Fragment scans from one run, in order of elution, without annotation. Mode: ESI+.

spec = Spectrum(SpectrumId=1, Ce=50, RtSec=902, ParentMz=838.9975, mz=np.array([110.0712, 118.9432, 198.8447, 820.7855]), RelativeIntensity=np.array([100, 89, 83, 83]))

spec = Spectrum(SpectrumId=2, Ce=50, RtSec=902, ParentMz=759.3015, mz=np.array([431.0634, 458.1549]), RelativeIntensity=np.array([99, 100]))

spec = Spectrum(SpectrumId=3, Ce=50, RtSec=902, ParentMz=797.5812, mz=np.array([467.1841, 554.2933, 635.1888, 636.8532, 654.3587, 767.4340, 768.4627, 772.4288]), RelativeIntensity=np.array([41, 57, 37, 44, 100, 63, 59, 51]))

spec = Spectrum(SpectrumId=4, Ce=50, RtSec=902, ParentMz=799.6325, mz=np.array([513.2502, 675.6006]), RelativeIntensity=np.array([100, 100]))

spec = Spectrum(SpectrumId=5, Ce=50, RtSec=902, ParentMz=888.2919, mz=np.array([110.0713, 118.0387, 120.0806, 145.8354, 378.2276, 582.4165, 830.7421]), RelativeIntensity=np.array([100, 40, 58, 39, 48, 40, 42]))

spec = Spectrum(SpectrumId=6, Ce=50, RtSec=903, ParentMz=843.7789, mz=np.array([650.8244, 767.4531, 805.1116]), RelativeIntensity=np.array([66, 100, 76]))

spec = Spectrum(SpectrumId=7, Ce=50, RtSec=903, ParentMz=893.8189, mz=np.array([423.7148, 434.4454, 762.4434, 851.1215]), RelativeIntensity=np.array([73, 79, 82, 100]))

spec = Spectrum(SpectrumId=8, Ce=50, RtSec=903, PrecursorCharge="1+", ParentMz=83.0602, mz=np.array([42.0338, 83.0604]), RelativeIntensity=np.array([100, 25]))

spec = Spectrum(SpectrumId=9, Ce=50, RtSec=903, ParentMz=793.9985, mz=np.array([111.0006, 211.8556, 295.1180, 369.1036]), RelativeIntensity=np.array([84, 75, 76, 100]))

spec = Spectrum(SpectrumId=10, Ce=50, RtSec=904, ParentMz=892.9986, mz=np.array([556.3007, 561.5406, 567.2243, 579.2695, 766.1105, 767.4563, 793.7963, 827.2808, 843.4496, 872.9095]), RelativeIntensity=np.array([82, 86, 79, 87, 90, 100, 89, 80, 90, 83]))

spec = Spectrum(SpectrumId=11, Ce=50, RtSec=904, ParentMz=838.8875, mz=np.array([88.4837, 110.0714, 131.0510, 178.6980, 185.3264, 228.4341, 429.9901]), RelativeIntensity=np.array([51, 100, 49, 53, 53, 58, 56]))

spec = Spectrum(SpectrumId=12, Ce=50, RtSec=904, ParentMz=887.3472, mz=np.array([104.1297, 110.0708, 358.1643, 520.7734, 676.5049]), RelativeIntensity=np.array([45, 100, 50, 44, 58]))

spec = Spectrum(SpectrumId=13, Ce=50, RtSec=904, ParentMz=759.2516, mz=np.array([885.8480, 3038.5320, 4457.8867]), RelativeIntensity=np.array([72, 71, 100]))

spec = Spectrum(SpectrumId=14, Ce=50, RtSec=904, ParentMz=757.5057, mz=np.array([654.3647, 751.7606]), RelativeIntensity=np.array([69, 100]))

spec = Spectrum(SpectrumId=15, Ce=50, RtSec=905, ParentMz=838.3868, mz=np.array([109.1367, 110.0717, 169.1302, 506.6664, 563.6696]), RelativeIntensity=np.array([48, 100, 54, 61, 56]))

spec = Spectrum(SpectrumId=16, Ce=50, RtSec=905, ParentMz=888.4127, mz=np.array([94.0859, 110.0714, 120.0810, 207.2570, 349.1161]), RelativeIntensity=np.array([58, 100, 61, 50, 50]))

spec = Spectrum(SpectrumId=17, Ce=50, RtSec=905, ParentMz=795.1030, mz=np.array([84.0809, 88.1223, 249.9062, 251.8664, 512.7089, 711.0743]), RelativeIntensity=np.array([100, 58, 63, 50, 53, 59]))

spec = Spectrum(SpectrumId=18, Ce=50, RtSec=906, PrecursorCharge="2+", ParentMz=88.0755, mz=np.array([43.0178, 49.6847, 67.1931, 70.0651, 88.0756, 93.6214, 104.5490, 110.5842, 153.2820]), RelativeIntensity=np.array([29, 10, 9, 51, 100, 10, 9, 9, 10]))

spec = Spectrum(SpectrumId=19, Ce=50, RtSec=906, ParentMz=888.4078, mz=np.array([110.0713, 170.1349, 607.3871]), RelativeIntensity=np.array([100, 35, 37]))

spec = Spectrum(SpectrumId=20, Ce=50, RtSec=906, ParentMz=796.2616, mz=np.array([462.6881]), RelativeIntensity=np.array([100]))

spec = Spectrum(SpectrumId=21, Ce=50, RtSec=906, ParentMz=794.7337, mz=np.array([84.0265, 370.1018, 521.7169, 667.3336]), RelativeIntensity=np.array([100, 81, 86, 86]))

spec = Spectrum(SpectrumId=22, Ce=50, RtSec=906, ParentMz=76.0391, mz=np.array([41.6468, 57.6325, 64.9045, 76.0394]), RelativeIntensity=np.array([100, 72, 77, 84]))

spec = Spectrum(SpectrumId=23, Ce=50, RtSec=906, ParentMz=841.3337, mz=np.array([467.1888, 538.2280, 553.3116, 654.3567, 655.3641, 749.4448, 767.4388, 768.4497, 813.4146, 820.4917]), RelativeIntensity=np.array([34, 29, 31, 100, 35, 27, 68, 42, 31, 30]))

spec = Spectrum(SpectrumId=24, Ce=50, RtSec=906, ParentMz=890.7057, mz=np.array([467.1898, 553.3074, 637.3358, 654.3546, 655.3569, 749.4455, 767.4382, 768.4445, 820.4886, 866.5093]), RelativeIntensity=np.array([43, 45, 32, 78, 33, 48, 100, 43, 45, 47]))

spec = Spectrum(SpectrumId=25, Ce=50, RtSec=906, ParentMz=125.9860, mz=np.array([67.6217, 72.2068, 84.9600, 88.2163, 108.0447, 112.7893]), RelativeIntensity=np.array([30, 35, 79, 35, 100, 34]))

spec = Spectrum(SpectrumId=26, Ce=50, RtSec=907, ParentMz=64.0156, mz=np.array([42.2433, 61.7190]), RelativeIntensity=np.array([100, 99]))

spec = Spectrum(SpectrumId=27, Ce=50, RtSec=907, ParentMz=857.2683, mz=np.array([504.2634, 574.8326]), RelativeIntensity=np.array([100, 94]))

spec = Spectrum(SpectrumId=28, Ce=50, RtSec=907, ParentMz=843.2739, mz=np.array([654.3589]), RelativeIntensity=np.array([100]))

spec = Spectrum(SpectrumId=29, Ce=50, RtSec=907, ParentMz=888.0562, mz=np.array([110.0711, 120.0807, 169.3014, 177.5678, 259.2158]), RelativeIntensity=np.array([100, 42, 40, 37, 42]))

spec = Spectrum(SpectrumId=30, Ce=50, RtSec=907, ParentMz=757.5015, mz=np.array([538.2233, 655.3547]), RelativeIntensity=np.array([97, 100]))

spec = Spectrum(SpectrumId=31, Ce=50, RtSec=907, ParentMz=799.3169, mz=np.array([448.8057, 510.8519, 521.1053, 769.4566]), RelativeIntensity=np.array([93, 100, 83, 96]))

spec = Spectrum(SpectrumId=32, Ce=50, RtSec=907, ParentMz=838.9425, mz=np.array([101.9573, 110.0712, 120.0802, 129.1023, 174.1529, 193.8031, 268.2992, 381.2719]), RelativeIntensity=np.array([41, 100, 66, 40, 37, 36, 43, 49]))

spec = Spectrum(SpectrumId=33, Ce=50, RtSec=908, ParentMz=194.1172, mz=np.array([58.0651, 107.0496, 135.0444, 194.1184]), RelativeIntensity=np.array([26, 30, 100, 75]))

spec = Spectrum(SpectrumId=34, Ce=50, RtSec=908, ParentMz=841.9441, mz=np.array([524.2505, 553.3157, 554.2966, 654.3625, 655.3618, 656.3760, 767.4457, 768.4307, 798.4531, 821.4900]), RelativeIntensity=np.array([41, 46, 46, 100, 47, 39, 87, 42, 46, 44]))

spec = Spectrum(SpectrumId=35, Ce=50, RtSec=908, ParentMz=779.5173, mz=np.array([642.8270]), RelativeIntensity=np.array([100]))

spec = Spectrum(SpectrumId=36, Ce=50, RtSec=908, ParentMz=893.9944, mz=np.array([424.9000, 461.8058]), RelativeIntensity=np.array([98, 100]))

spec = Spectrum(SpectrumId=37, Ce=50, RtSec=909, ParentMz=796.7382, mz=np.array([467.1871, 484.2894, 527.7988, 538.2183, 636.8466, 654.3658, 656.3710, 767.4459, 772.4352, 773.4284]), RelativeIntensity=np.array([32, 33, 33, 30, 38, 100, 39, 80, 44, 48]))

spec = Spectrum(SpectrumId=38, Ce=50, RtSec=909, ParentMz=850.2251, mz=np.array([586.3675, 589.3991, 723.2305]), RelativeIntensity=np.array([100, 88, 93]))

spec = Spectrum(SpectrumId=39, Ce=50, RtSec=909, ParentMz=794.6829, mz=np.array([83.9869, 92.1178, 211.2496, 253.7697]), RelativeIntensity=np.array([77, 90, 85, 100]))

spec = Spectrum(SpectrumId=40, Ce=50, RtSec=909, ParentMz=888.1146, mz=np.array([95.9661, 99.4369, 110.0713, 128.8582, 135.6145, 228.4179]), RelativeIntensity=np.array([29, 34, 100, 25, 25, 51]))

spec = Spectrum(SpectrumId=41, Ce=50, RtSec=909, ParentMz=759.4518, mz=np.array([773.2297, 1197.2330, 4110.3398]), RelativeIntensity=np.array([100, 77, 99]))

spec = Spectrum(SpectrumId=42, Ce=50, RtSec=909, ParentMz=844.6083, mz=np.array([552.5245, 556.0682]), RelativeIntensity=np.array([100, 88]))

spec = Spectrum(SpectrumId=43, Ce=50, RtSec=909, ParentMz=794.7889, mz=np.array([95.1795, 106.8866]), RelativeIntensity=np.array([100, 90]))

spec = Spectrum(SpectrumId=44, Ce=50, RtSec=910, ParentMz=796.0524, mz=np.array([2090.7542, 2146.6873, 3612.0161, 4362.7954]), RelativeIntensity=np.array([82, 78, 100, 95]))

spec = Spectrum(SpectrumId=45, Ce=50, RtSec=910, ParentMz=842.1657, mz=np.array([606.5980, 767.4446, 773.4269, 820.4990]), RelativeIntensity=np.array([60, 68, 100, 83]))

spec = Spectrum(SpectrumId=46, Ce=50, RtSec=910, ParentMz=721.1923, mz=np.array([626.3815, 721.1935]), RelativeIntensity=np.array([47, 100]))

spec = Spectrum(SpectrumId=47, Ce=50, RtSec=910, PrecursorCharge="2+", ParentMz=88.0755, mz=np.array([41.6975, 43.0178, 49.0371, 59.2711, 59.9719, 70.0652, 76.5148, 88.0756, 124.3623]), RelativeIntensity=np.array([7, 13, 9, 9, 9, 46, 8, 100, 8]))

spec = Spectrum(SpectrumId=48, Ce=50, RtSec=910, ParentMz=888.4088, mz=np.array([94.1519, 94.8590, 110.0711, 120.8747]), RelativeIntensity=np.array([30, 33, 100, 29]))

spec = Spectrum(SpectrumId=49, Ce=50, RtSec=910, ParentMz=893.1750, mz=np.array([524.2417, 526.9523, 572.8156, 767.4534]), RelativeIntensity=np.array([93, 91, 89, 100]))

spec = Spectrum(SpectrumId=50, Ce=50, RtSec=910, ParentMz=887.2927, mz=np.array([110.0709, 398.3833, 456.8535, 520.4208, 832.6525]), RelativeIntensity=np.array([100, 70, 73, 72, 69]))

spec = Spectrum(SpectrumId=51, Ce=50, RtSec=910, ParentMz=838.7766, mz=np.array([87.7562, 110.0715, 129.1026, 157.2660, 228.4358, 316.5698]), RelativeIntensity=np.array([59, 100, 56, 46, 50, 51]))

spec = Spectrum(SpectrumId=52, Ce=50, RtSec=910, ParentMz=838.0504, mz=np.array([110.0716, 137.3309, 174.0813, 219.2222, 228.4285]), RelativeIntensity=np.array([100, 47, 44, 47, 53]))

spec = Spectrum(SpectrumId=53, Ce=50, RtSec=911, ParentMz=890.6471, mz=np.array([467.1884, 524.2504, 553.3117, 637.3314, 654.3577, 655.3597, 767.4429, 768.4382, 772.4235, 866.5102]), RelativeIntensity=np.array([36, 41, 43, 33, 100, 34, 98, 33, 43, 52]))

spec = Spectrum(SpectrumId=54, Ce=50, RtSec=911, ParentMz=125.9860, mz=np.array([45.2895, 47.5747, 47.6848, 67.6700, 84.9598, 108.0445]), RelativeIntensity=np.array([44, 39, 39, 45, 51, 100]))

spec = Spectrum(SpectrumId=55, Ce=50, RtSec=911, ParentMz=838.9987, mz=np.array([110.0711, 120.0809, 164.9210, 270.3238, 380.7338, 455.9173]), RelativeIntensity=np.array([100, 99, 66, 78, 74, 65]))

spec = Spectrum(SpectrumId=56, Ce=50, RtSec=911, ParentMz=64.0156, mz=np.array([53.4306, 59.3997]), RelativeIntensity=np.array([100, 93]))

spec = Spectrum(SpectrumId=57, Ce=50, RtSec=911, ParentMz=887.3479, mz=np.array([110.0718, 393.1010, 545.1216, 618.0332]), RelativeIntensity=np.array([100, 45, 44, 48]))

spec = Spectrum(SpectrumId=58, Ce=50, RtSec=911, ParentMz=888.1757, mz=np.array([110.0714, 155.0375, 406.8920, 868.3091]), RelativeIntensity=np.array([100, 65, 68, 67]))

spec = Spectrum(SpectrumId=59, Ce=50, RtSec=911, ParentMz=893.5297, mz=np.array([497.9601, 553.3089, 702.3897, 824.0565]), RelativeIntensity=np.array([83, 82, 100, 82]))

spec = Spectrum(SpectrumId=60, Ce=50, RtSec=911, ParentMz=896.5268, mz=np.array([816.4201]), RelativeIntensity=np.array([100]))

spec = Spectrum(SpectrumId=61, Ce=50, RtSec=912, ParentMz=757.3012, mz=np.array([549.7908, 555.2846, 637.3503, 654.3534]), RelativeIntensity=np.array([76, 81, 100, 99]))

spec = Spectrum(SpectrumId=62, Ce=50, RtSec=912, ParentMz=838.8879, mz=np.array([110.0716, 378.0619, 528.1838, 772.8676]), RelativeIntensity=np.array([100, 45, 43, 54]))

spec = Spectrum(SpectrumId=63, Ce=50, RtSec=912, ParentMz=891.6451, mz=np.array([423.6411, 527.7961, 767.4526, 782.4430]), RelativeIntensity=np.array([81, 84, 100, 83]))

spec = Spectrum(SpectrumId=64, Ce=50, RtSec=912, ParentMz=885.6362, mz=np.array([538.6837, 635.7227, 817.0657, 829.6560]), RelativeIntensity=np.array([93, 93, 95, 100]))

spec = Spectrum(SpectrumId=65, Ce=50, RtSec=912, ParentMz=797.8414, mz=np.array([511.9512, 767.4584, 773.4181, 795.4175]), RelativeIntensity=np.array([85, 95, 86, 100]))

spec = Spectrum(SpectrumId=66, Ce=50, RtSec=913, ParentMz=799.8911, mz=np.array([525.8813]), RelativeIntensity=np.array([100]))

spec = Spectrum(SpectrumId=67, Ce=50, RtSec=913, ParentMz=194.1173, mz=np.array([58.0651, 84.0527, 132.0323, 135.0439, 194.1175]), RelativeIntensity=np.array([16, 11, 12, 100, 49]))

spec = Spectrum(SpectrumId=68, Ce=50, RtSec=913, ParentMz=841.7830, mz=np.array([467.1857, 553.3126, 554.2945, 637.3382, 654.3615, 655.3682, 656.3701, 749.4354, 767.4487, 820.4836]), RelativeIntensity=np.array([35, 71, 38, 37, 100, 49, 46, 38, 100, 44]))

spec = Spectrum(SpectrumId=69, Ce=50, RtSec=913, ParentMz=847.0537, mz=np.array([846.6062, 1725.5455]), RelativeIntensity=np.array([100, 66]))

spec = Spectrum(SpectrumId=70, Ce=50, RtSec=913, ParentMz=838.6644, mz=np.array([110.0713, 159.0885, 222.8158, 599.5881]), RelativeIntensity=np.array([100, 68, 62, 73]))

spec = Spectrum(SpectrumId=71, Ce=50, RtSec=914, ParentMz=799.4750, mz=np.array([555.7030, 797.0663, 797.6154]), RelativeIntensity=np.array([77, 96, 100]))

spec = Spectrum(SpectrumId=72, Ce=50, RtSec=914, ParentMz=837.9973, mz=np.array([175.1918, 202.0430, 594.6228, 772.3712, 791.7365]), RelativeIntensity=np.array([91, 97, 94, 100, 92]))

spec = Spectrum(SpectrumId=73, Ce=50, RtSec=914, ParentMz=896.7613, mz=np.array([744.0744]), RelativeIntensity=np.array([100]))

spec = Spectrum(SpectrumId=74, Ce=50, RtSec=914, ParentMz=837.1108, mz=np.array([106.2477, 107.6068, 110.0707, 135.5655, 210.6765, 228.4240]), RelativeIntensity=np.array([38, 39, 100, 47, 44, 71]))

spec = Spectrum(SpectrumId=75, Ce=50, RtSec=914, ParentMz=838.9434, mz=np.array([110.0713, 120.0814, 503.0445, 617.5682, 693.7188]), RelativeIntensity=np.array([100, 60, 49, 55, 52]))

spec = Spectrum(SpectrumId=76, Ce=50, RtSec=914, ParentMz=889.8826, mz=np.array([581.3178, 654.3674, 767.4485, 772.4164]), RelativeIntensity=np.array([58, 60, 100, 59]))

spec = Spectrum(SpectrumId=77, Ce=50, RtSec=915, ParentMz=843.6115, mz=np.array([434.0445, 524.2559, 654.3710, 754.8678, 767.4421, 840.6686]), RelativeIntensity=np.array([71, 74, 79, 85, 100, 98]))

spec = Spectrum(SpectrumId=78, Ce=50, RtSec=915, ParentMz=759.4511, mz=np.array([439.1998, 445.2164, 744.0071]), RelativeIntensity=np.array([86, 84, 100]))

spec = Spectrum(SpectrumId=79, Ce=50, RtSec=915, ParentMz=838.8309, mz=np.array([110.0712, 120.0807, 129.1021, 229.1594, 404.6795]), RelativeIntensity=np.array([100, 49, 64, 44, 45]))

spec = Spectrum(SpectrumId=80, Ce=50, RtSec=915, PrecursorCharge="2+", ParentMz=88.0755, mz=np.array([43.0178, 43.0543, 47.2636, 64.7872, 65.0988, 70.0650, 88.0756, 101.3548, 157.1385]), RelativeIntensity=np.array([21, 11, 10, 8, 10, 51, 100, 9, 9]))

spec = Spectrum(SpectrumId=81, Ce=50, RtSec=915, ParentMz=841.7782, mz=np.array([400.1610, 466.2831, 467.1927, 553.3032, 654.3614, 655.3627, 693.3884, 767.4496, 768.4423, 820.4797]), RelativeIntensity=np.array([45, 44, 50, 42, 100, 45, 34, 89, 60, 45]))

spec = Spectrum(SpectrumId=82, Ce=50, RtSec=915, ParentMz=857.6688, mz=np.array([597.5735, 701.6511]), RelativeIntensity=np.array([84, 100]))

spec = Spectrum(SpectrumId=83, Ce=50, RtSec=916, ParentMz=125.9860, mz=np.array([84.9600, 108.0445, 114.0392]), RelativeIntensity=np.array([49, 100, 39]))

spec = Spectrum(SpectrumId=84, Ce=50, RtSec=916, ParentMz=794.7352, mz=np.array([263.1332, 263.1676, 266.8651, 411.6748, 478.3491, 528.7173]), RelativeIntensity=np.array([92, 92, 86, 95, 96, 100]))

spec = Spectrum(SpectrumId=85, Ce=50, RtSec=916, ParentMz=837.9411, mz=np.array([96.4942, 106.7472, 110.0712, 111.7715, 142.7945, 171.1836, 222.5697, 258.6897, 665.0195]), RelativeIntensity=np.array([54, 67, 100, 65, 69, 65, 64, 86, 64]))

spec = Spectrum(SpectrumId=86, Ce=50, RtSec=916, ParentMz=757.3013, mz=np.array([478.2877, 654.3600, 656.3704]), RelativeIntensity=np.array([51, 100, 79]))

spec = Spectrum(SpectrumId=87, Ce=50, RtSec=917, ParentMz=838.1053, mz=np.array([94.2449, 107.2737, 109.8261, 110.0712, 228.4208, 312.5596, 447.8689]), RelativeIntensity=np.array([54, 49, 57, 100, 97, 56, 64]))

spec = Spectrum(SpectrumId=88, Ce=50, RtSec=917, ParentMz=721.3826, mz=np.array([2443.6118, 2715.0188, 5605.6758]), RelativeIntensity=np.array([88, 80, 100]))

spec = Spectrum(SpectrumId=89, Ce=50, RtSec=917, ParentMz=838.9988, mz=np.array([110.0714, 120.0810, 129.1029, 829.5774]), RelativeIntensity=np.array([100, 49, 29, 32]))

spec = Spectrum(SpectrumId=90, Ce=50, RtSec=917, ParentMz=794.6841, mz=np.array([87.9947, 94.0940, 110.0717, 422.8980, 574.1719]), RelativeIntensity=np.array([82, 74, 100, 74, 67]))

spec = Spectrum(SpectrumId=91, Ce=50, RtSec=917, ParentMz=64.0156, mz=np.array([47.9220, 51.8671, 54.7468]), RelativeIntensity=np.array([99, 100, 99]))

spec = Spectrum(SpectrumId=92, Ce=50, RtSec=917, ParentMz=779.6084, mz=np.array([479.4600]), RelativeIntensity=np.array([100]))

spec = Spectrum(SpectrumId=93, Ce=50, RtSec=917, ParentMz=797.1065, mz=np.array([466.2773, 467.1853, 538.2280, 553.3112, 654.3628, 655.3639, 656.3656, 767.4403, 768.4416, 772.4239]), RelativeIntensity=np.array([29, 40, 34, 58, 96, 63, 38, 100, 47, 31]))

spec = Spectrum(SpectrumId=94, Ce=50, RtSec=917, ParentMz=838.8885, mz=np.array([110.0716, 266.8443, 639.5082, 713.0995]), RelativeIntensity=np.array([100, 29, 29, 28]))

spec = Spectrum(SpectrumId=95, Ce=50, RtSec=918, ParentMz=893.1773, mz=np.array([411.2147]), RelativeIntensity=np.array([100]))

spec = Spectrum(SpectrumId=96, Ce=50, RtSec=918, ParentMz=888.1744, mz=np.array([110.0715, 150.8576, 172.9543, 180.1141, 221.8252, 331.3156, 462.4684, 620.3151, 707.4315]), RelativeIntensity=np.array([100, 36, 33, 29, 32, 34, 33, 33, 34]))

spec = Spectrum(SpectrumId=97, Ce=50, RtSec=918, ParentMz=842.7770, mz=np.array([412.3666, 641.1750, 654.3517]), RelativeIntensity=np.array([80, 85, 100]))

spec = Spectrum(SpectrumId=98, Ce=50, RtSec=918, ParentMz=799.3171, mz=np.array([509.0628, 541.8577, 550.0157, 624.3589, 656.3829, 668.8502, 673.4489, 719.2933, 767.4313, 778.9458]), RelativeIntensity=np.array([66, 68, 66, 65, 71, 69, 66, 69, 92, 100]))

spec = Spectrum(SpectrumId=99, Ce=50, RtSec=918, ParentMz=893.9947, mz=np.array([421.4640, 553.3087, 654.3571, 767.4494]), RelativeIntensity=np.array([91, 87, 100, 98]))

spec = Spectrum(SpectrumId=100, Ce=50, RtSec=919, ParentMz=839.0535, mz=np.array([110.0717, 120.0812, 129.1023, 227.9827, 234.1525]), RelativeIntensity=np.array([100, 33, 50, 32, 33]))

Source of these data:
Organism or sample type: Homo sapiens (uninfected)
Instrument: Thermo Orbitrap Exploris 240
Material: red blood cells
Dose: 41 µM
Time: 12 h
Health: uninfected
Sample: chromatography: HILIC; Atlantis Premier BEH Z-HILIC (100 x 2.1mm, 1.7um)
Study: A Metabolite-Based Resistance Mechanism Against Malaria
